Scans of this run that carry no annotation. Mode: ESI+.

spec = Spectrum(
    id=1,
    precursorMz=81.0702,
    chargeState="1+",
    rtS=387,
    mz_array=np.array([56.965, 79.055, 81.070]),
    intensity_array=np.array([6, 58, 100])
)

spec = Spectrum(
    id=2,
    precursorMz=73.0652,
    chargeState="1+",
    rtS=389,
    mz_array=np.array([53.077, 55.055, 56.050, 56.965, 59.332, 73.065]),
    intensity_array=np.array([10, 30, 14, 25, 11, 100])
)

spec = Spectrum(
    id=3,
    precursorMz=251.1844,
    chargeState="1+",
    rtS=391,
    mz_array=np.array([59.050, 101.060, 120.057, 149.023, 150.027, 186.922, 214.917, 232.929]),
    intensity_array=np.array([20, 5, 11, 100, 5, 4, 6, 5])
)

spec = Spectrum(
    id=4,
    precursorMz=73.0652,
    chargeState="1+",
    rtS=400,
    mz_array=np.array([51.497, 53.109, 55.055, 56.050, 62.624, 62.874, 63.207, 73.065]),
    intensity_array=np.array([7, 6, 13, 10, 7, 7, 7, 100])
)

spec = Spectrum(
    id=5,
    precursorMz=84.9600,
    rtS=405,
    mz_array=np.array([56.965, 67.017, 67.055, 79.909, 84.960]),
    intensity_array=np.array([100, 18, 9, 9, 13])
)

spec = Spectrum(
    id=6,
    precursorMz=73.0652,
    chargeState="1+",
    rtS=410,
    mz_array=np.array([55.055, 61.098, 61.238, 73.065]),
    intensity_array=np.array([26, 11, 10, 100])
)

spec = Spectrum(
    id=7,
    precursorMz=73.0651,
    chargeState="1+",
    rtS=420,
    mz_array=np.array([55.017, 55.055, 56.050, 59.180, 73.065]),
    intensity_array=np.array([7, 18, 8, 8, 100])
)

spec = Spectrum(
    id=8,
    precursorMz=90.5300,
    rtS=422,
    mz_array=np.array([56.965, 65.039, 72.081, 72.937]),
    intensity_array=np.array([100, 11, 55, 30])
)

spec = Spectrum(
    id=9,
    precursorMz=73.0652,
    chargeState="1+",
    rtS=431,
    mz_array=np.array([53.417, 55.055, 56.050, 62.214, 66.734, 73.065]),
    intensity_array=np.array([10, 15, 11, 11, 12, 100])
)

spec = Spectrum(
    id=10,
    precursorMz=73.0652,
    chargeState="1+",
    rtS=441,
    mz_array=np.array([50.640, 55.055, 57.638, 59.005, 63.853, 66.420, 70.101, 73.065]),
    intensity_array=np.array([6, 12, 5, 8, 7, 8, 6, 100])
)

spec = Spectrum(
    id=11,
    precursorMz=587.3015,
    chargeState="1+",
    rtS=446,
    mz_array=np.array([58.066, 128.070, 171.113, 181.049, 199.107, 228.134, 242.151, 256.128, 270.143, 270.170, 271.148, 355.196]),
    intensity_array=np.array([14, 7, 6, 39, 83, 4, 14, 6, 100, 6, 5, 25])
)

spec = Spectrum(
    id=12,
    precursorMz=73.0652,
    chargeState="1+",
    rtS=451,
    mz_array=np.array([50.768, 55.055, 56.050, 59.982, 64.773, 70.507, 73.065]),
    intensity_array=np.array([8, 10, 8, 7, 8, 8, 100])
)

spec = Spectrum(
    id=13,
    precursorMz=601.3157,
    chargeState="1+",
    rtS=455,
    mz_array=np.array([199.107, 242.149, 249.111, 250.114, 270.144, 355.195]),
    intensity_array=np.array([20, 6, 100, 19, 34, 13])
)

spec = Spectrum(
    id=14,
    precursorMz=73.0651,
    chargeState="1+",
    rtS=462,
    mz_array=np.array([55.055, 56.050, 58.442, 73.065]),
    intensity_array=np.array([19, 11, 9, 100])
)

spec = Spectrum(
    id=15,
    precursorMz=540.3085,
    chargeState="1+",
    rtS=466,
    mz_array=np.array([60.081, 127.032, 185.098, 186.106, 219.101, 229.087, 230.095, 236.122, 403.240]),
    intensity_array=np.array([7, 14, 100, 31, 5, 6, 20, 8, 4])
)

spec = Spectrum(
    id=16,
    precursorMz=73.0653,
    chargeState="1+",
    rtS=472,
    mz_array=np.array([55.055, 65.118, 73.065]),
    intensity_array=np.array([14, 8, 100])
)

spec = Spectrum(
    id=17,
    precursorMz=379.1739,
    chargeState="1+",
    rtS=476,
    mz_array=np.array([81.070, 105.071, 107.049, 107.086, 111.045, 119.085, 121.101, 123.081, 125.060, 137.059, 141.053, 147.080, 151.075, 175.112, 187.112, 239.142, 241.088, 247.097, 255.138, 257.153, 273.148, 281.154, 287.164, 289.178, 293.139, 294.146, 297.146, 313.106, 315.160, 333.168, 343.154, 361.163, 379.172]),
    intensity_array=np.array([4, 6, 5, 7, 4, 5, 5, 8, 7, 7, 5, 4, 8, 7, 6, 7, 6, 10, 7, 8, 9, 5, 5, 8, 20, 5, 5, 6, 27, 7, 8, 10, 100])
)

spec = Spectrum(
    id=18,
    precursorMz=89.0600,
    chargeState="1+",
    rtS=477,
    mz_array=np.array([72.045, 72.081, 89.060]),
    intensity_array=np.array([100, 24, 8])
)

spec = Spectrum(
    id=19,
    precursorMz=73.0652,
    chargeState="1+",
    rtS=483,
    mz_array=np.array([55.344, 56.050, 63.206, 70.489, 73.065]),
    intensity_array=np.array([10, 13, 9, 11, 100])
)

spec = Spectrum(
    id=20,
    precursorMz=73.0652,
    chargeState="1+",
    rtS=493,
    mz_array=np.array([50.639, 51.702, 62.795, 73.065]),
    intensity_array=np.array([9, 9, 10, 100])
)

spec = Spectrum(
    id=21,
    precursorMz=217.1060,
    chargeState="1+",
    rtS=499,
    mz_array=np.array([55.055, 67.054, 69.070, 81.070, 83.049, 83.085, 89.060, 93.070, 95.086, 97.101, 101.060, 107.085, 109.101, 111.044, 111.117, 119.085, 121.101, 125.023, 125.095, 129.054, 135.080, 137.096, 155.070, 157.100, 163.147, 171.116, 173.080, 199.095, 217.104]),
    intensity_array=np.array([9, 4, 50, 8, 20, 9, 9, 4, 15, 4, 9, 8, 7, 47, 27, 9, 5, 5, 5, 4, 13, 10, 88, 4, 4, 9, 92, 11, 100])
)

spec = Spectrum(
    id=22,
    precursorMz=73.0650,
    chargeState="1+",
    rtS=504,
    mz_array=np.array([54.008, 55.055, 56.050, 60.805, 62.685, 63.731, 66.555, 67.421, 68.053, 73.065]),
    intensity_array=np.array([9, 11, 16, 8, 8, 7, 7, 8, 7, 100])
)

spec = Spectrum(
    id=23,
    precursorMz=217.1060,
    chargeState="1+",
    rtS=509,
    mz_array=np.array([67.055, 69.070, 81.070, 83.050, 83.086, 85.065, 89.060, 93.070, 95.086, 97.065, 101.060, 107.085, 111.044, 111.117, 121.101, 129.054, 135.116, 143.085, 145.100, 147.080, 153.127, 155.070, 156.073, 157.101, 171.116, 173.080, 199.096, 199.148, 217.105]),
    intensity_array=np.array([4, 49, 4, 19, 8, 5, 9, 5, 5, 3, 10, 8, 46, 28, 4, 3, 20, 4, 4, 3, 14, 78, 4, 4, 4, 79, 5, 6, 100])
)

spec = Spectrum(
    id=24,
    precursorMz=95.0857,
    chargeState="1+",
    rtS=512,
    mz_array=np.array([67.055, 95.086]),
    intensity_array=np.array([69, 100])
)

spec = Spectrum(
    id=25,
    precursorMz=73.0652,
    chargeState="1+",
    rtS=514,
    mz_array=np.array([56.050, 60.855, 73.065]),
    intensity_array=np.array([13, 8, 100])
)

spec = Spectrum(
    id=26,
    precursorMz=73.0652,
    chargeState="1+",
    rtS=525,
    mz_array=np.array([50.580, 51.102, 73.065]),
    intensity_array=np.array([15, 12, 100])
)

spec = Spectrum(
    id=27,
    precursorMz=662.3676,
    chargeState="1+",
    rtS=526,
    mz_array=np.array([58.066, 185.096, 203.106, 267.173, 285.183, 313.178, 315.158, 331.188, 332.192]),
    intensity_array=np.array([4, 5, 10, 7, 5, 27, 14, 100, 11])
)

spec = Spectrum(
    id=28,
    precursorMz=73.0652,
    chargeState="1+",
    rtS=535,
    mz_array=np.array([50.638, 58.489, 73.065]),
    intensity_array=np.array([8, 8, 100])
)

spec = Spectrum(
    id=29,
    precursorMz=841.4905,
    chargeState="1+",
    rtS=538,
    mz_array=np.array([70.066, 86.097, 130.065, 169.133, 171.148, 174.091, 191.118, 197.128, 199.107, 239.112, 242.149, 257.124, 270.144, 271.147, 282.180, 283.184, 296.196, 301.164, 302.147, 355.196, 356.197, 367.270, 371.226, 395.264, 454.265]),
    intensity_array=np.array([13, 5, 4, 33, 4, 5, 6, 42, 20, 6, 8, 6, 36, 5, 100, 9, 6, 6, 6, 46, 8, 5, 5, 11, 9])
)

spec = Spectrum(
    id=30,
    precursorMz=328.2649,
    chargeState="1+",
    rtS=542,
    mz_array=np.array([75.027, 93.037, 98.984, 117.073, 159.080, 187.111, 201.091, 227.106, 269.189, 275.200, 283.168, 286.219, 304.229]),
    intensity_array=np.array([100, 39, 39, 21, 5, 6, 12, 5, 7, 5, 12, 11, 22])
)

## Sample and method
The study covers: Bacteria, Fungi
MS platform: Q Exactive Plus
Preparation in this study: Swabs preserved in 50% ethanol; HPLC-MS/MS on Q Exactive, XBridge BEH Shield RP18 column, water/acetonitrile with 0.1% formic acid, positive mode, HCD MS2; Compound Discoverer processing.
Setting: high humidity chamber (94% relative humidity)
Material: building material coupon swab
Data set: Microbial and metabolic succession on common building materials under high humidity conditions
